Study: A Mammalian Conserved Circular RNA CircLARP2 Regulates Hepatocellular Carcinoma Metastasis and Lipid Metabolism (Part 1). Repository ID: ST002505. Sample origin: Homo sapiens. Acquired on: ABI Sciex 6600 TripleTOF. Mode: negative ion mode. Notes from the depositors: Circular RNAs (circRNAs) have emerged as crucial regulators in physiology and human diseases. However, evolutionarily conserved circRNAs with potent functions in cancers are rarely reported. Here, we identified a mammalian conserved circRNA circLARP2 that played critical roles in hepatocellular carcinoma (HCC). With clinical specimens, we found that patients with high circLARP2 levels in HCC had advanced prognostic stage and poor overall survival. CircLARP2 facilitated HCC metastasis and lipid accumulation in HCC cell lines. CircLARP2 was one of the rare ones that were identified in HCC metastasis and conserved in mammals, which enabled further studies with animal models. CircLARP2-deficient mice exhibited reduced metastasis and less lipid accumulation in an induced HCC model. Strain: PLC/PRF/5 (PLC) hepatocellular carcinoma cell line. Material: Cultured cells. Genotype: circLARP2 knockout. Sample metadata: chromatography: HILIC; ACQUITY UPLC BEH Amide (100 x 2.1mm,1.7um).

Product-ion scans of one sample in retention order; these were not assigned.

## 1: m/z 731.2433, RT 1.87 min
++++ >70%	287.139
+++ 30-70%	365.114 282.250 267.236 255.239
++ 10-30%	664.436 281.255 268.239 256.239 250.055

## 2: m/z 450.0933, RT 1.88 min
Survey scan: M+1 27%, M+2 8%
++++ >70%	287.144 169.100
+++ 30-70%	117.956 61.988
++ 10-30%	259.042 243.004 211.128 199.010 174.056 114.035

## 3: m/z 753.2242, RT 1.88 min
++++ >70%	744.548
++ 10-30%	281.246
+ <10%	745.560 703.544 480.301 304.237 282.255 255.237

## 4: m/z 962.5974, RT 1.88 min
++++ >70%	753.558 753.215 744.540
+++ 30-70%	962.597 753.539 753.493 745.545 703.540 203.026
++ 10-30%	179.036

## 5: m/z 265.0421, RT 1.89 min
++++ >70%	96.962
++ 10-30%	121.032 61.987
+ <10%	180.030 173.068 161.086 78.963 77.039 61.996 59.015

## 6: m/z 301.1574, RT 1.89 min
++++ >70%	96.959 74.024
+++ 30-70%	255.174 223.190 223.178 195.187 166.162 137.083 121.031 59.013

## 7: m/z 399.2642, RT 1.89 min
++++ >70%	321.292
+++ 30-70%	365.278 353.272 223.188 74.024 59.013

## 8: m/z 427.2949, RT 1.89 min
++++ >70%	61.992
++ 10-30%	349.311
+ <10%	393.304 391.003 381.314 287.141 169.100 149.059 59.010 45.992

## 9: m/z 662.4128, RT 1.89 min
++++ >70%	662.420 227.197
+++ 30-70%	171.099
++ 10-30%	390.994 349.308 321.335 287.127 253.211 199.131 61.983

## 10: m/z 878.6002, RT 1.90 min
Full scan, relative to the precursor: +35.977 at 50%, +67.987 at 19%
++++ >70%	804.569
+++ 30-70%	742.552 121.031
++ 10-30%	805.581 118.969 117.928 116.929 96.959 92.933 61.987

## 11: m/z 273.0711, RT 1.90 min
++++ >70%	129.062

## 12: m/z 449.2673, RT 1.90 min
++++ >70%	287.141 61.988
+++ 30-70%	281.255 281.241 255.111 250.057 174.056 117.956 114.032 59.017
